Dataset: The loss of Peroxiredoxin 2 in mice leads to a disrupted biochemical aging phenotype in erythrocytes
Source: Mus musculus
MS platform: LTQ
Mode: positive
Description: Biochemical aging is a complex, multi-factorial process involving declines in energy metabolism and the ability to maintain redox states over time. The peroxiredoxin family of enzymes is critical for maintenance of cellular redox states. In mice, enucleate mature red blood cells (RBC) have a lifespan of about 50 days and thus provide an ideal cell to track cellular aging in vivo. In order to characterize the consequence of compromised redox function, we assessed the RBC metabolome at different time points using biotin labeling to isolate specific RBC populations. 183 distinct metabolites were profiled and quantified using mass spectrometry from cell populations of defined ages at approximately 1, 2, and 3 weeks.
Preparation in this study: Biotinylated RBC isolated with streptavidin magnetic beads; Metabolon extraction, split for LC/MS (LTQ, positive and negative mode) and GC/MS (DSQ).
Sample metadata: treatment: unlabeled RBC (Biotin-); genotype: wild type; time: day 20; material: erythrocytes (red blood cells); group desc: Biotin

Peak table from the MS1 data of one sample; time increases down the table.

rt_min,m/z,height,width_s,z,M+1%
6.46,311.6,1.6e4,3,-,-
6.48,278.2,2.9e4,7,-,-
6.52,259.8,4.6e4,19,-,-
6.52,409.0,1.3e4,4,-,-
6.52,806.6,1.2e4,3,-,-
6.52,804.6,1.5e4,5,-,-
6.54,805.2,2.7e4,9,-,-
6.54,496.8,1.3e4,2,-,-
6.57,242.1,1.1e4,11,-,-
6.57,410.2,2.1e4,4,-,-
6.59,233.1,1.1e4,12,-,-
6.60,259.1,1.4e4,5,-,-
6.61,371.1,1.2e4,8,-,-
6.62,409.8,1.1e4,4,-,-
6.63,804.4,1.1e4,3,-,-
6.63,288.0,1.1e4,5,-,-
6.69,106.2,1.6e4,26,-,-
6.69,419.0,1.5e4,3,-,-
6.70,411.6,3.8e4,8,-,-
6.70,805.6,2.5e4,4,-,-
6.73,411.1,3.4e4,4,-,-
6.75,148.1,7.5e4,15,-,-
6.78,804.7,1.5e4,2,-,-
6.78,806.0,1.4e4,4,-,-
6.79,411.8,2.6e4,7,-,-
6.79,393.5,1.1e4,5,-,-
6.81,805.4,1.9e4,7,-,-
6.82,209.2,3.2e4,6,-,-
6.83,409.1,1.2e4,13,-,-
6.87,410.6,1.8e4,8,-,-
6.89,806.4,1.2e4,9,-,-
6.92,805.4,1.3e4,14,-,-
6.94,804.8,1.2e4,5,-,-
6.97,126.1,3.1e4,2,-,-
7.03,409.8,1.1e4,4,-,-
7.03,411.0,2.7e4,8,-,-
7.21,412.0,1.3e4,8,-,-
7.31,411.5,1.9e4,8,-,-
7.46,337.9,1.8e4,1,-,-
7.46,355.2,1.5e4,2,1,25
